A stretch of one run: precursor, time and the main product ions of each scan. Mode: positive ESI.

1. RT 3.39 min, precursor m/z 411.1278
287.091	130
347.119	166
347.160	133
349.133	110
351.120	181
365.134	173
365.172	113
375.116	104
375.152	146
379.154	138
383.151	105
393.128	230
393.173	304
411.131	999

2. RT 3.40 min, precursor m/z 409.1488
303.124	141
327.119	114
331.122	139
335.123	112
345.100	88
345.139	197
349.137	148
363.155	248
364.141	102
373.136	158
377.135	147
391.105	115
391.147	446
409.153	999

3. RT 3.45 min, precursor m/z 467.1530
315.124	104
357.135	102
361.132	83
371.116	101
375.113	85
385.129	110
387.148	80
389.135	110
403.144	118
407.145	105
421.159	134
431.142	132
449.153	260
467.159	999

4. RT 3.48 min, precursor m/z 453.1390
285.113	93
329.106	98
361.134	116
371.115	114
371.153	88
375.117	115
389.128	166
391.141	104
407.145	114
409.150	88
417.168	88
435.126	246
435.183	257
453.132	999

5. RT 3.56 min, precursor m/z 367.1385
201.090	176
257.119	193
261.113	215
275.125	245
285.110	276
293.116	260
303.125	380
307.125	216
321.144	502
322.129	162
331.123	231
335.122	387
349.139	999
349.177	248

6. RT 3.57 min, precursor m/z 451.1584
341.139	288
345.134	284
359.117	287
359.154	266
373.094	270
387.148	522
389.121	271
389.161	254
391.144	314
405.162	493
415.146	500
419.141	353
433.102	437
433.156	999

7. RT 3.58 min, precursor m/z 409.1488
303.126	72
317.141	71
327.125	80
331.124	82
335.123	75
345.139	154
349.138	127
363.113	83
363.152	164
373.131	106
377.136	83
391.094	89
391.145	337
409.151	999

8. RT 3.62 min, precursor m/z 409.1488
285.114	80
303.126	79
313.106	85
327.122	111
331.118	94
335.122	81
345.138	184
349.138	126
363.154	161
373.130	131
377.136	82
391.143	299
391.194	104
409.152	999

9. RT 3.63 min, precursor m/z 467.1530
201.089	73
283.096	82
329.103	83
343.117	133
371.115	92
389.132	102
403.145	144
405.155	107
407.142	109
421.156	78
431.142	90
435.141	77
449.145	261
467.154	999

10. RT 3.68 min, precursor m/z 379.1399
269.116	82
271.134	56
273.111	89
287.127	94
297.112	64
301.111	62
315.126	127
319.126	111
333.139	171
343.121	84
347.124	86
361.136	252
361.179	106
379.138	999

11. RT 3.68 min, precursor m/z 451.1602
327.121	234
341.102	218
341.139	307
355.117	260
359.114	291
369.135	330
373.133	251
387.146	419
389.161	318
405.161	511
415.148	334
419.144	314
433.111	362
433.155	999

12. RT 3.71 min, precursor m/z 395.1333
271.095	88
289.104	97
303.127	110
317.107	82
331.120	140
331.157	91
335.118	118
349.132	171
359.116	102
359.158	91
363.159	96
377.126	278
377.179	190
395.129	999

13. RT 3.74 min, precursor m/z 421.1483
311.126	63
315.122	74
329.141	77
339.123	60
343.123	67
357.137	119
359.146	70
361.133	92
375.154	141
385.130	75
389.131	64
403.143	210
403.185	62
421.153	999

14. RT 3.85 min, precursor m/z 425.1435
301.108	115
315.126	107
319.120	114
325.145	81
333.140	92
343.122	75
347.118	102
361.134	127
363.144	127
379.148	156
393.129	115
407.137	197
407.182	141
425.139	999

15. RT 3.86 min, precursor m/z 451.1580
299.130	75
327.121	111
341.136	99
345.137	92
369.136	72
373.134	87
387.145	146
391.142	93
405.164	120
407.173	74
415.143	112
419.141	72
433.154	227
451.165	999

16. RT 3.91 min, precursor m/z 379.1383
245.116	57
269.116	56
273.110	70
287.127	121
297.112	55
301.108	72
315.124	143
319.123	78
333.136	169
343.119	69
347.121	68
361.133	249
361.176	124
379.141	999

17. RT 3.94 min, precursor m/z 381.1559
261.112	122
275.125	149
299.129	174
303.127	127
317.105	117
317.141	220
321.142	143
335.109	139
335.158	153
345.138	179
349.141	113
363.105	171
363.153	436
381.156	999

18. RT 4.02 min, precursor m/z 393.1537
287.127	99
301.106	79
311.128	100
315.120	78
329.103	71
329.141	178
333.138	97
347.115	75
347.153	175
357.136	93
361.138	103
375.109	106
375.151	297
393.157	999

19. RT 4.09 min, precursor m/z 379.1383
255.100	67
269.116	67
273.110	73
287.130	111
301.110	83
315.125	175
319.124	91
333.138	169
334.163	69
343.120	85
347.122	74
361.134	212
361.177	130
379.142	999

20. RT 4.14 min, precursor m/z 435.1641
209.164	498
210.148	591
315.120	330
322.247	397
329.138	360
343.153	337
353.135	387
357.132	353
371.151	436
375.148	326
389.161	530
399.144	414
417.118	420
417.159	999

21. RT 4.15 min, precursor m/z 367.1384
215.107	93
243.102	89
257.117	98
261.112	92
285.111	134
289.109	108
303.123	213
307.125	102
321.139	171
331.119	163
335.123	96
349.131	266
349.176	92
367.134	999

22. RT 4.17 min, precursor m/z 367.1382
243.101	400
257.116	336
259.133	315
261.110	345
271.095	319
285.111	529
289.105	453
303.122	916
307.124	404
321.132	694
331.118	570
335.120	341
349.127	999
349.180	565

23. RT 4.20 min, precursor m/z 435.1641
209.164	800
210.149	999
226.190	334
311.129	270
325.143	332
329.138	301
336.228	541
343.154	254
371.151	442
375.151	262
389.165	352
403.148	266
417.118	301
417.158	563

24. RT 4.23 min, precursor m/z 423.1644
299.129	95
313.144	101
317.105	95
317.140	99
341.136	107
345.137	134
359.155	158
363.152	105
377.166	155
387.145	137
391.146	107
405.110	148
405.157	230
423.171	999

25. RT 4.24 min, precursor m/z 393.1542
273.111	67
287.129	100
301.108	66
301.144	78
311.127	80
315.125	74
329.140	193
331.154	60
333.138	103
347.115	73
347.153	176
357.132	108
375.149	230
393.157	999

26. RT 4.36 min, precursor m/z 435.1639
311.127	451
325.142	329
329.137	490
343.117	386
343.153	471
357.131	550
371.149	656
375.145	424
389.163	540
391.130	334
403.147	409
417.116	339
417.156	999
417.198	341

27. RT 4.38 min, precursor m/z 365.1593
259.096	337
259.132	329
273.111	284
283.132	323
287.127	308
301.110	312
301.144	762
319.120	531
319.158	586
329.103	284
329.141	377
333.144	341
347.115	402
347.153	999

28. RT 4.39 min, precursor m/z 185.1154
129.070	6
157.065	5
157.101	21
170.109	7
185.114	999

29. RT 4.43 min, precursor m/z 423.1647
271.134	89
299.129	124
313.143	101
317.140	132
331.158	87
341.136	144
345.134	98
359.152	243
361.167	109
363.148	97
377.163	134
387.148	93
405.156	259
423.169	999

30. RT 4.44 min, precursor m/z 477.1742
353.140	55
385.134	44
399.148	58
413.162	57
415.174	57
417.161	69
427.152	58
431.176	55
433.148	50
433.189	45
441.160	46
445.157	59
459.167	149
477.181	999

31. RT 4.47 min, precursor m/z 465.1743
299.129	410
341.140	427
355.155	380
359.150	363
369.138	330
373.168	363
383.152	376
387.145	335
387.187	350
401.166	430
403.176	438
415.149	319
419.179	451
447.170	999

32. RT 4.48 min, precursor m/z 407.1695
283.132	106
325.146	87
329.136	86
343.121	87
343.157	159
345.130	89
347.152	100
361.129	126
361.163	131
363.141	86
371.153	90
389.118	150
389.162	240
407.174	999

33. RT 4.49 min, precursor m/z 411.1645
219.100	116
255.135	123
287.127	180
305.104	126
315.124	133
329.138	192
347.151	152
351.148	178
365.133	159
365.170	187
375.145	136
383.149	125
393.173	248
411.168	999

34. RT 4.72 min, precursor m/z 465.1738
309.147	51
341.138	78
345.133	51
355.153	54
359.149	72
369.134	59
373.130	46
383.150	65
387.145	87
401.156	84
403.173	61
429.155	72
447.165	123
465.180	999

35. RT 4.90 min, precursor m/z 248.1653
172.955	37
188.143	173
230.118	12
233.094	15
248.164	999

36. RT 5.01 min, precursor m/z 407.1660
301.142	96
315.124	70
315.159	105
325.140	95
329.138	91
343.153	156
345.167	77
347.150	88
361.166	142
371.146	107
375.147	67
389.120	75
389.161	234
407.171	999

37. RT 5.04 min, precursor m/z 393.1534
273.111	56
283.135	55
287.129	88
301.145	67
311.129	63
315.125	81
329.140	136
329.176	71
347.150	133
357.136	71
357.172	68
375.140	143
375.183	83
393.156	999

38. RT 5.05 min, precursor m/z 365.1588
225.110	172
245.115	104
255.136	105
259.132	169
273.110	141
273.146	169
283.133	148
287.127	188
301.143	333
305.138	201
319.151	334
329.138	138
347.149	358
365.154	999

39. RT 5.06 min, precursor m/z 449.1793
325.145	675
329.140	431
339.161	469
343.155	488
353.141	433
367.156	395
371.149	516
385.163	630
387.181	474
389.167	519
403.175	580
405.148	498
413.163	423
431.170	999

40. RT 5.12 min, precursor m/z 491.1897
243.139	280
303.129	275
315.124	259
325.145	291
329.141	256
339.161	257
367.157	265
381.170	291
385.166	457
429.155	317
445.189	302
447.202	490
455.172	366
473.179	999

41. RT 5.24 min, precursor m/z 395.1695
243.139	83
257.117	94
275.130	97
285.149	112
289.143	112
299.129	86
303.123	127
313.144	121
317.143	109
331.155	175
349.174	107
359.150	93
377.162	209
395.172	999

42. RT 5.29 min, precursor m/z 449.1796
283.134	51
325.145	61
343.155	55
353.140	57
357.171	61
367.156	66
371.147	76
385.167	111
387.180	53
389.159	57
403.176	82
405.194	59
431.168	114
449.186	999

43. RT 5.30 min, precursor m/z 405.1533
285.149	68
313.144	59
327.122	49
327.154	50
341.139	51
341.175	76
345.136	75
345.173	49
359.149	90
359.187	61
369.172	63
387.140	124
387.183	92
405.150	999

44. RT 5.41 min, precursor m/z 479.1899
229.121	327
313.107	354
327.122	335
355.155	367
359.151	408
373.129	346
373.163	317
383.149	320
397.164	389
415.174	330
417.188	480
419.172	368
447.167	377
461.181	999

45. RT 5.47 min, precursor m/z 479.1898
153.054	357
299.128	394
327.159	386
355.155	512
369.171	401
373.164	348
383.147	314
401.162	360
415.178	423
417.191	452
419.172	326
433.196	363
435.203	416
461.181	999

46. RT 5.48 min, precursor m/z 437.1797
285.148	61
299.126	59
313.143	79
327.160	75
331.154	83
341.139	72
355.154	67
359.149	80
373.166	101
375.176	103
377.160	67
391.181	68
419.165	129
437.184	999

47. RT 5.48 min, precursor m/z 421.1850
297.149	425
315.123	437
315.160	593
329.139	537
343.121	565
343.146	574
357.171	857
361.126	459
361.166	542
375.181	631
377.155	461
385.161	513
403.128	636
403.177	999

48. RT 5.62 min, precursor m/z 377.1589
243.139	55
271.132	76
285.114	61
285.149	104
299.129	94
313.145	147
313.181	65
315.158	57
317.140	85
331.153	256
341.140	95
359.151	206
359.188	97
377.161	999

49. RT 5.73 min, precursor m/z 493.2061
205.121	41
285.107	57
323.161	42
337.139	68
369.169	64
383.143	40
383.182	42
387.178	41
415.174	58
429.198	70
431.166	63
449.179	87
475.200	170
493.204	999

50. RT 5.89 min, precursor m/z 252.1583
251.081	121
251.999	146
252.093	999
252.157	543

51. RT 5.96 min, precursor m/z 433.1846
267.138	46
327.158	52
341.174	49
351.157	43
355.154	65
369.170	79
371.183	57
373.166	47
387.179	73
389.194	48
397.163	56
415.172	122
415.214	46
433.187	999

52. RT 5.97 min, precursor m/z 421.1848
297.146	78
315.158	78
325.142	83
339.158	63
343.153	128
357.169	125
359.185	61
361.164	87
375.179	114
377.156	64
385.162	93
389.158	67
403.174	170
421.188	999

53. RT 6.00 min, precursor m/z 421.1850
297.147	76
311.163	72
315.158	73
329.174	79
343.155	117
347.148	65
357.169	119
359.181	72
361.162	104
375.179	118
377.155	74
403.135	81
403.172	146
421.188	999

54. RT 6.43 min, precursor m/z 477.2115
109.064	523
158.079	372
325.185	375
339.125	507
339.163	526
349.181	529
353.176	569
367.190	390
381.170	404
381.208	386
399.182	462
413.197	591
441.193	655
459.205	999

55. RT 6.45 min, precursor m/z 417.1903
283.169	59
311.161	88
325.142	50
325.180	55
339.159	121
343.155	48
353.174	99
357.169	53
371.185	113
373.200	48
385.164	51
399.179	137
399.219	67
417.193	999

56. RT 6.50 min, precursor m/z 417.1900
293.153	40
325.179	48
329.174	35
339.160	63
353.175	59
353.211	43
357.170	63
371.186	93
371.223	35
373.164	57
373.200	49
399.178	101
399.218	40
417.192	999

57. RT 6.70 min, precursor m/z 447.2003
229.123	46
327.159	72
341.176	68
355.155	45
355.191	67
365.175	52
369.172	76
373.168	45
383.185	68
383.226	45
387.183	64
401.199	63
429.194	85
447.206	999

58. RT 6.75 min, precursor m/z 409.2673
217.120	51
241.123	69
257.115	68
267.138	67
271.131	74
285.148	90
301.180	53
321.182	71
327.159	74
331.154	76
345.168	91
377.240	130
391.179	113
409.269	999

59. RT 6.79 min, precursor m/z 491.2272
51.926	279
52.063	286
105.033	315
187.112	335
221.782	276
261.111	296
273.110	317
325.181	336
339.786	288
401.197	278
409.198	289
459.201	525
473.214	999
488.279	318

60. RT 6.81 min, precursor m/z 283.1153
195.117	17
209.132	11
223.112	25
223.149	27
227.105	14
237.109	12
237.128	18
237.165	27
241.124	27
255.136	44
255.174	13
265.123	23
265.160	17
283.113	999

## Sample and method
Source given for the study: environmental samples
Mass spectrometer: Q Exactive
This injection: material: deep seawater dissolved organic matter; setting: GOSHIP cruise, Pacific, deep water (>500 m)
Title: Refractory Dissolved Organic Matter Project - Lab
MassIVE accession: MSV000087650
